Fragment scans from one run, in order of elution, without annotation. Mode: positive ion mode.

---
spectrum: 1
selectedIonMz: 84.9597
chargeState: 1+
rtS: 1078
mass_to_charge: [67.7643]
I: [1000]

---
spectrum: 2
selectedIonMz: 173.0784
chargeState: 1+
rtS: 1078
mass_to_charge: [73.0118,73.0486,73.0687,96.9620,139.8148,146.0830,146.0935,146.1229,146.8899,146.9142]
I: [1000,52,44,129,55,338,330,40,280,36]

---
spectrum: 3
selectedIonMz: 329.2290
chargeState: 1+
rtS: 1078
mass_to_charge: [80.9476,80.9828,90.9763,102.0907,102.1202,102.1367,109.0630,109.1229,114.9966,128.1020,135.1145,135.9320,139.0366,139.0766,155.9819,177.0828,177.1275,177.1550,178.0159,193.0779,215.1254,217.1150,255.8439,280.3121,281.1593,312.2616,329.2287]
I: [218,17,104,159,15,7,158,8,9,5,120,25,85,6,17,126,84,16,68,40,26,40,13,9,30,42,1000]

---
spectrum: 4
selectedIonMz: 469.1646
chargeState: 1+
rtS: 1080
mass_to_charge: [133.8724,137.0402,146.0774,169.0630,171.1387,173.1431,173.1713,238.1111,300.8514,307.1887,315.1790,315.2147,335.8649,381.1657,392.1809,392.2796,428.1739,437.1830,453.4663,454.8232,469.1655]
I: [15,83,17,12,250,131,13,53,125,97,190,43,14,46,130,9,46,54,32,41,1000]

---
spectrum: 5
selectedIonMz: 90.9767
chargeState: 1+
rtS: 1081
mass_to_charge: [64.9254,64.9594,65.1241]
I: [1000,104,60]

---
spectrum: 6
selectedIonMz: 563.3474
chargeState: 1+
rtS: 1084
mass_to_charge: [73.0266,90.9802,133.0794,171.1381,208.9158,209.1132,226.9496,260.8458,281.1331,292.9270,343.1479,350.8817,363.1948,405.1313,418.7312,427.1454,433.9158,436.8423,473.0768,477.3234,507.2424,512.8489,521.8116,544.2582,548.1726,548.2329,559.5565]
I: [227,398,119,453,288,115,1000,232,172,168,595,252,376,121,164,159,234,145,244,456,224,144,141,255,870,101,191]

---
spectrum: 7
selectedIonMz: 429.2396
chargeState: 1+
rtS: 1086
mass_to_charge: [90.9766,91.0296,109.0660,121.0997,121.1424,124.1106,139.0158,158.9646,215.0490,215.9897,226.9432,227.0795,246.8644,258.9892,261.1029,301.1249,318.3602,321.2603,327.2309,327.2614,369.1768,373.1360,373.1778,394.8414,416.2298]
I: [1000,20,11,182,11,121,32,352,117,32,36,24,49,146,121,95,23,20,79,21,115,91,12,14,49]

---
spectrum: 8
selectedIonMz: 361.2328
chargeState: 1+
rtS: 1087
mass_to_charge: [90.9770,91.0304,100.0756,100.1180,159.9665,162.0827,173.0035,174.0409,185.2114,209.0752,211.0938,211.1333,212.8730,216.0019,229.1218,233.0688,315.8390,344.2204,344.2901,345.3181,361.2341]
I: [1000,26,130,11,204,23,136,21,23,156,136,13,56,18,36,55,53,123,11,98,688]

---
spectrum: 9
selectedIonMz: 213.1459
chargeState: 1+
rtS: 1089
mass_to_charge: [132.9010,156.9560,156.9806,190.1148,196.0782,199.0629,209.1207,209.1649,209.2069,213.1435]
I: [418,396,39,78,448,519,860,115,38,1000]

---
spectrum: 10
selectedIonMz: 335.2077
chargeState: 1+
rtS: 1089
mass_to_charge: [108.0290,175.9212,179.0654,179.2218,202.1569,242.2850,243.1773,268.9668,279.2339,279.2722,305.2081,319.1885,319.2421,319.2674]
I: [420,57,195,154,97,231,333,62,334,62,124,1000,154,92]

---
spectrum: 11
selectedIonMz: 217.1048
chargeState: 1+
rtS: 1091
mass_to_charge: [80.9462,80.9835,111.0430,113.9172,165.8705,184.2029,189.0597,217.1040]
I: [1000,56,207,104,81,374,91,861]

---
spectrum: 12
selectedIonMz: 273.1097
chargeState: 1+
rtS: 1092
mass_to_charge: [68.9127,71.0846,90.9772,96.0818,104.0681,104.1138,116.0234,116.0512,116.0824,117.0577,119.0503,125.0798,147.9163,147.9487,156.1764,196.1115,252.8362,255.2880,258.1808,268.9394]
I: [88,718,553,589,776,70,94,625,63,89,575,100,373,80,967,1000,62,89,396,306]

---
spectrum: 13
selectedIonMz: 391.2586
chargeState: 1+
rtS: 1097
mass_to_charge: [64.9782,65.0359,80.9472,113.0559,123.0398,125.0941,126.0539,129.9868,137.0241,149.0239,149.0646,150.0266,163.0727,207.9001,226.7757,246.1102,262.1590,290.7188,295.1458,304.2371,332.3120,333.0010,342.1995,343.2174,343.2448,344.2433,345.1864,346.3518,347.0573,349.0568,360.2248,361.2373,361.3539,361.9381,375.2464,375.8707]
I: [214,241,383,117,278,585,450,241,205,1000,86,93,176,175,99,110,103,76,213,148,94,50,70,125,295,105,108,63,271,119,186,606,50,112,148,68]

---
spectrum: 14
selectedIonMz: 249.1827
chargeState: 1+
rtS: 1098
mass_to_charge: [84.9606,84.9784,123.0381,149.0203,161.0955,161.1292,161.1493,165.1120,165.1459,173.9987,175.1490,204.9033]
I: [850,182,309,311,1000,119,118,836,112,665,700,477]

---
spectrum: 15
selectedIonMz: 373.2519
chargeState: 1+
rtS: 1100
mass_to_charge: [61.0431,71.0489,83.0866,90.9774,91.0033,91.0172,103.1169,118.0452,140.9019,158.1882,158.9631,182.2282,187.1422,191.0681,204.0229,205.0512,205.1006,231.1353,257.2333,270.9185,272.1403,279.2964,289.3087,301.0958,311.7905,328.2643,343.2204,343.2767,344.2294,354.1515]
I: [48,99,277,1000,93,41,52,57,27,60,97,67,142,229,159,365,33,155,237,137,225,57,53,64,55,125,509,37,219,163]

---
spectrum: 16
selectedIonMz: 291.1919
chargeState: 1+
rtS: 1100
mass_to_charge: [90.9737,91.0163,102.0925,105.8490,149.9122,161.1378,161.1643,166.9123,191.2279,202.1100,209.1908,219.1010,245.1031,275.1599]
I: [915,53,212,63,312,714,123,47,166,158,558,417,1000,415]

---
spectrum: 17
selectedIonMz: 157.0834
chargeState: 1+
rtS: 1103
mass_to_charge: [71.0839,71.8781,75.0022,75.0382,76.9293,76.9676,84.9589,86.9522,88.0150,88.0479,90.9747,95.0869,95.1310,100.9330,100.9767]
I: [232,65,1000,39,525,65,596,758,983,46,529,51,176,987,44]

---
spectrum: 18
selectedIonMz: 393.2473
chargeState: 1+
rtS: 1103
mass_to_charge: [64.9765,65.0211,90.9771,123.0414,183.1118,183.1588,191.0219,203.8910,203.9270,203.9463,220.9319,222.0221,237.0523,237.1176,245.9148,263.1585,267.1169,320.2259,322.1302,322.1831,335.1839,336.2229,343.2208,352.1061,360.7974,361.2299,362.2441,362.3528,370.7783,375.1419,377.1662]
I: [397,25,285,179,385,20,134,499,67,36,150,44,210,17,270,430,139,69,260,26,162,202,388,88,179,1000,658,14,168,347,125]

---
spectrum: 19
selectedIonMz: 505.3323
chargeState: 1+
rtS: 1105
mass_to_charge: [80.9473,85.0644,85.0993,90.9757,91.0756,106.9517,161.1171,167.1090,204.8714,234.1207,235.0915,235.1240,248.2385,252.9557,259.0603,269.1313,280.8056,289.9212,311.9147,314.8483,322.1466,333.1991,335.2177,337.1271,342.8217,355.1483,364.2822,386.3703,389.2661,403.3675,430.3661,447.2695,449.2483,468.2574,488.2252,505.3348]
I: [92,37,75,180,48,82,84,36,54,27,68,56,29,47,48,24,77,71,51,37,28,49,31,220,74,73,92,46,57,32,69,39,95,51,30,1000]

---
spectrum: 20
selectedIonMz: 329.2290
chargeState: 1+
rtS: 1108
mass_to_charge: [77.0364,79.0529,91.0553,117.0695,119.0857,212.2376,214.2533,215.1236,329.2280]
I: [13,19,66,19,1000,121,29,11,107]

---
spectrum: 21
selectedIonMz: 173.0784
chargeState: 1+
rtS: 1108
mass_to_charge: [61.9891,96.9601,98.0682,112.0889,146.0837,146.1361]
I: [150,97,31,191,1000,28]

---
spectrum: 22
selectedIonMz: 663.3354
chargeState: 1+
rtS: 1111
mass_to_charge: [195.0583,265.9627,294.1355,305.9716,327.9305,332.9408,379.1319,391.2026,425.1485,495.2697,525.2193,534.5200,539.7972,560.3847,572.2942,576.8884,588.7712,590.0784,595.1072,598.2297,620.4645,631.4296,632.1317,634.3381,646.8635,649.3752,660.8796,663.3372]
I: [20,43,22,12,43,75,38,73,16,33,26,16,13,73,33,15,15,12,20,30,125,29,21,36,20,19,21,1000]

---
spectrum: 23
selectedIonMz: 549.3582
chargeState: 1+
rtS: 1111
mass_to_charge: [81.1095,94.0048,109.0243,183.0591,220.9324,222.1072,229.1044,251.0635,278.8909,281.1152,283.0866,288.9202,289.1720,322.2456,346.9875,348.8838,381.1560,381.7199,382.1541,382.1785,383.7129,390.8624,395.2375,400.0432,415.7599,431.2138,436.8732,451.2619,467.2396,489.3165,502.9509,508.1730,531.2045,532.3536,549.3614]
I: [48,41,71,41,63,40,50,32,62,53,66,179,70,55,72,27,541,34,51,34,50,41,46,38,58,38,90,33,66,41,37,74,37,71,1000]

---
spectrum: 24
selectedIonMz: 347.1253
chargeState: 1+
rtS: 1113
mass_to_charge: [69.0329,69.0572,166.8997,175.1693,200.8984,200.9712,201.9630,241.8262,241.8892,286.1067,292.1257,319.9766,335.1839]
I: [1000,123,523,166,706,37,206,570,40,231,154,430,44]

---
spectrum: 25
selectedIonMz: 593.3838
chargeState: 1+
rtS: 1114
mass_to_charge: [103.0741,158.9628,163.0703,169.8692,171.0990,171.1342,206.9981,245.9099,253.0022,275.1245,277.0443,281.2378,293.0970,309.1655,318.0626,323.3469,331.0934,337.1960,399.0882,402.2154,408.8427,421.1404,425.1801,426.1833,427.1768,458.8123,503.3070,509.0125,513.2456,532.4080,553.2130,558.4400,562.4416,577.3311,590.3203,593.3829]
I: [30,63,50,15,110,89,16,64,29,44,14,51,60,75,21,26,87,46,67,28,34,16,437,19,62,115,49,20,41,16,43,51,85,25,89,1000]

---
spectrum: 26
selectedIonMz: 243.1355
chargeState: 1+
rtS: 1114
mass_to_charge: [82.0627,116.9826,117.0142,117.0541,148.9715,183.9139,183.9474,191.9550,201.9219,201.9865,204.1731,204.2496,216.1657]
I: [515,666,52,175,206,470,65,151,519,35,1000,39,55]

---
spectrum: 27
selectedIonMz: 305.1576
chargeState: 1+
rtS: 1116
mass_to_charge: [69.0697,80.9463,97.0631,97.0917,124.8397,134.0223,176.2259,189.1275,190.1684,190.2206,203.1744,203.2166,222.8736,226.0730,245.1018,265.0280,289.1433,302.8329,305.1555]
I: [128,72,98,7,31,64,19,67,120,12,102,9,11,83,17,16,43,67,1000]

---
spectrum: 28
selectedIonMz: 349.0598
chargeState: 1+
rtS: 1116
mass_to_charge: [65.9691,80.9469,115.1123,123.0406,165.0865,165.1109,170.9258,171.9298,175.1109,181.9653,182.1870,207.0645,207.0987,210.8397,223.0981,233.2023,234.1210,235.0959,235.1281,235.1534,243.0106,261.1469,283.2635,289.1542,310.2314,310.3008,319.2227]
I: [91,434,132,1000,283,67,639,161,155,126,259,720,246,67,339,632,96,694,288,89,364,363,458,235,242,254,288]

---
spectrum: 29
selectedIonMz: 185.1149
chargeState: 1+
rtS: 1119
mass_to_charge: [74.0949,84.9443,98.9609,99.1045,100.9556,101.9658,102.9647,103.9540,103.9772,104.0478,104.0744,126.9694,126.9998,129.1446,130.1592,131.0407,131.1643,140.1680]
I: [313,20,247,15,53,201,208,140,18,211,21,239,25,402,1000,19,276,41]

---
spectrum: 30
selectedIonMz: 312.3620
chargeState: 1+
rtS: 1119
mass_to_charge: [62.0612,71.0839,71.1050,85.1035,86.0935,90.9767,90.9936,114.9833,116.0623,159.0204,168.8932,173.2089,186.2186,187.0607,188.9010,189.0034,216.8894,230.7586,246.8590,254.2453,255.0761,312.3613]
I: [71,48,5,108,39,47,6,61,8,10,39,47,27,18,55,20,6,9,17,30,5,1000]

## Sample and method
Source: Homo sapiens
Mass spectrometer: 6540 Q-TOF LC/MS
Material: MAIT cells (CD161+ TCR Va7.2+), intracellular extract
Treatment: unstimulated control
Time: 16 h
Data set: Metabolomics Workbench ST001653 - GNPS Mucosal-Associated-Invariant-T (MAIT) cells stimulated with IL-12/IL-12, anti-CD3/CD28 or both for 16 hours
